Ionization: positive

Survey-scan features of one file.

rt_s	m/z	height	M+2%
226	111.020	3.3e1	-
226	114.976	1.0e1	-
226	245.192	5.1e1	-
226	407.193	1.9e1	-
227	288.194	7.2e0	-
228	1216.234	5.3e1	-
228	1743.437	4.3e1	-
228	583.337	3.1e1	-
228	675.091	2.2e1	-
228	111.986	1.2e1	-
228	169.982	1.0e1	-
228	619.129	1.9e1	-
228	201.126	1.1e1	-
230	338.546	3.0e1	-
230	110.024	1.1e1	-
230	338.555	3.9e1	-
230	635.581	1.2e1	-
230	319.036	8.1e0	-
231	603.137	5.1e1	-
231	609.124	4.1e1	-
231	614.152	3.2e1	-
231	461.118	1.9e1	-
231	683.082	1.2e1	-
231	154.999	8.1e0	-
232	1198.236	5.4e1	-
232	600.116	3.9e1	-
232	1185.275	1.4e1	-
233	341.139	3.0e1	-
233	601.116	2.4e1	-
233	445.127	2.6e1	-
234	659.142	1.7e1	-
234	1175.337	4.2e1	-
235	611.744	4.7e1	-
235	896.143	1.6e1	-
235	111.988	1.3e1	-
235	645.151	1.2e1	-
235	1223.334	5.3e1	-
235	403.260	7.1e0	-
236	667.086	5.2e1	-
236	633.153	4.8e1	-
236	158.003	8.1e0	-
237	128.954	2.8e1	-
237	675.796	8.1e0	-
237	640.283	5.0e1	-
238	431.247	2.0e1	-
238	111.021	3.2e1	-
238	461.252	2.8e1	-
238	589.330	1.0e1	-
238	112.961	8.1e0	-
239	113.966	4.3e1	-
239	175.153	3.6e1	-
239	186.965	2.8e1	-
239	193.154	1.0e1	-
239	100.510	9.1e0	-
240	186.961	3.1e1	-
240	128.955	3.9e1	-
241	130.968	3.9e1	-
241	130.013	8.1e0	-
241	133.107	7.1e0	-
242	127.077	4.7e1	-
242	516.307	1.7e1	-
242	154.999	1.2e1	-
242	110.020	1.1e1	-
242	660.818	3.6e1	-
242	110.024	1.2e1	-
243	416.238	3.3e1	-
243	708.060	1.1e1	-
243	563.136	7.1e0	-
243	665.093	3.3e1	-
243	568.976	1.5e1	-
243	156.984	7.1e0	-
245	1071.109	3.6e1	-
245	481.984	2.5e1	-
246	437.007	9.1e0	-
246	471.079	9.1e0	-
247	431.105	5.4e1	-
249	610.281	5.7e1	-
249	1748.381	4.0e1	-
249	593.136	3.9e1	-
249	445.120	3.9e1	-
249	330.556	3.6e1	-
249	957.157	2.6e1	-
249	642.292	1.9e1	-
250	664.080	5.7e1	-
250	1152.312	2.2e1	-
250	665.087	4.1e1	-
250	667.079	2.3e1	-
250	303.137	1.5e1	-
251	331.555	1.8e1	-
251	697.202	1.5e1	-
251	199.063	3.2e1	-
251	644.300	1.8e1	-
252	110.018	1.3e1	-
253	115.964	1.6e1	-
253	111.019	3.0e1	-
253	758.240	2.5e1	-
253	587.152	1.8e1	-
253	169.976	8.8e0	-
254	757.226	5.3e1	-
254	112.020	1.8e1	-
